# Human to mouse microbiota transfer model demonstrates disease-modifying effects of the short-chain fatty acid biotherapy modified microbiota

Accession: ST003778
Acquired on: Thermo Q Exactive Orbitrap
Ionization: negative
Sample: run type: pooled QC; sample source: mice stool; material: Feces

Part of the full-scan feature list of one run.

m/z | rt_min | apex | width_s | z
253.119 | 10.93 | 3.5e5 | 12 | -
122.025 | 10.93 | 3.2e5 | 5 | -
257.078 | 10.93 | 3.1e5 | 35 | -
365.099 | 10.95 | 1.1e6 | 13 | -
108.050 | 10.95 | 5.0e5 | 13 | -
189.077 | 10.95 | 4.9e5 | 25 | -
538.127 | 10.95 | 4.8e5 | 15 | -
339.131 | 10.95 | 4.1e5 | 8 | -
170.046 | 10.95 | 3.2e5 | 56 | -
323.077 | 10.96 | 1.1e6 | 19 | -
129.019 | 10.96 | 3.6e5 | 10 | -
346.114 | 10.96 | 3.1e5 | 45 | -
453.152 | 10.96 | 3.1e5 | 8 | -
513.328 | 10.96 | 3.0e5 | 128 | -
311.124 | 10.96 | 2.9e5 | 5 | -
201.077 | 10.96 | 2.9e5 | 18 | -
146.046 | 10.98 | 1.8e6 | 27 | -
397.161 | 10.98 | 1.1e6 | 26 | -
267.096 | 10.98 | 1.1e6 | 18 | -
563.140 | 10.98 | 1.1e6 | 22 | -
256.094 | 10.98 | 1.0e6 | 31 | -
263.077 | 10.98 | 8.3e5 | 99 | -
283.094 | 10.98 | 4.8e5 | 15 | -
186.041 | 10.98 | 2.8e5 | 29 | -
254.103 | 10.99 | 8.3e5 | 25 | -
279.098 | 10.99 | 7.7e5 | 23 | -
259.093 | 10.99 | 6.0e5 | 17 | -
314.088 | 10.99 | 4.4e5 | 35 | -
150.042 | 10.99 | 3.8e5 | 14 | -
159.067 | 10.99 | 2.7e5 | 25 | -
175.025 | 11.01 | 1.3e6 | 15 | -
115.004 | 11.01 | 6.2e5 | 27 | -
144.030 | 11.01 | 5.4e5 | 15 | -
182.013 | 11.01 | 5.3e5 | 12 | -
230.103 | 11.01 | 4.3e5 | 36 | -
198.077 | 11.02 | 2.8e5 | 9 | -
344.098 | 11.02 | 2.7e5 | 17 | -
307.104 | 11.04 | 8.6e5 | 52 | -
155.035 | 11.04 | 6.7e5 | 23 | -
309.145 | 11.04 | 3.8e5 | 15 | -
266.066 | 11.04 | 2.6e5 | 48 | -
147.066 | 11.04 | 2.6e5 | 23 | -
185.045 | 11.05 | 2.1e6 | 20 | 1
182.057 | 11.05 | 1.0e6 | 24 | -
287.096 | 11.05 | 8.6e5 | 24 | -
211.072 | 11.05 | 5.1e5 | 21 | -
515.156 | 11.05 | 4.1e5 | 17 | -
191.020 | 11.05 | 4.0e5 | 14 | -
364.124 | 11.05 | 4.0e5 | 17 | -
275.113 | 11.05 | 3.5e5 | 19 | -
356.147 | 11.05 | 3.2e5 | 19 | -
565.118 | 11.05 | 3.2e5 | 19 | -
259.118 | 11.05 | 3.0e5 | 24 | -
224.058 | 11.05 | 2.9e5 | 19 | -
334.114 | 11.05 | 2.6e5 | 10 | -
276.073 | 11.07 | 1.5e6 | 17 | -
176.056 | 11.07 | 1.3e6 | 22 | -
234.052 | 11.07 | 4.8e5 | 15 | -
411.137 | 11.07 | 2.6e5 | 44 | -
360.142 | 11.08 | 7.9e5 | 20 | -
431.118 | 11.08 | 4.7e5 | 40 | -
137.024 | 11.08 | 4.3e5 | 20 | -
251.023 | 11.08 | 3.2e5 | 15 | -
216.060 | 11.08 | 3.2e5 | 24 | -
154.051 | 11.10 | 8.7e5 | 34 | -
241.083 | 11.10 | 5.0e5 | 16 | -
213.042 | 11.10 | 3.6e5 | 23 | -
278.097 | 11.10 | 3.1e5 | 12 | -
301.141 | 11.10 | 3.1e5 | 16 | -
422.137 | 11.10 | 2.6e5 | 31 | -
204.030 | 11.11 | 1.4e6 | 14 | -
283.130 | 11.11 | 4.8e5 | 21 | -
259.071 | 11.11 | 4.5e5 | 16 | -
181.060 | 11.11 | 3.9e5 | 18 | -
171.078 | 11.11 | 3.8e5 | 21 | -
197.082 | 11.11 | 3.1e5 | 47 | -
351.084 | 11.11 | 2.6e5 | 13 | -
174.077 | 11.13 | 2.2e6 | 16 | -
332.078 | 11.13 | 9.4e5 | 16 | -
277.129 | 11.13 | 7.9e5 | 24 | -
204.059 | 11.13 | 4.4e5 | 15 | -
250.072 | 11.13 | 4.2e5 | 18 | -
184.025 | 11.13 | 4.0e5 | 23 | -
264.109 | 11.13 | 2.6e5 | 26 | -
137.036 | 11.14 | 1.7e6 | 19 | -
89.024 | 11.14 | 1.1e6 | 20 | -
261.134 | 11.14 | 7.1e5 | 15 | -
285.061 | 11.14 | 4.8e5 | 27 | -
246.062 | 11.14 | 4.6e5 | 14 | -
445.139 | 11.14 | 2.9e5 | 11 | -
291.145 | 11.14 | 2.6e5 | 10 | -
260.077 | 11.16 | 2.0e6 | 29 | -
218.067 | 11.16 | 1.1e6 | 29 | -
179.082 | 11.16 | 8.6e5 | 19 | -
385.172 | 11.16 | 3.5e5 | 17 | -
342.118 | 11.16 | 3.3e5 | 34 | -
368.098 | 11.16 | 2.6e5 | 6 | -
116.072 | 11.17 | 1.7e6 | 19 | -
239.104 | 11.17 | 1.3e6 | 18 | -
197.013 | 11.17 | 1.1e6 | 16 | -
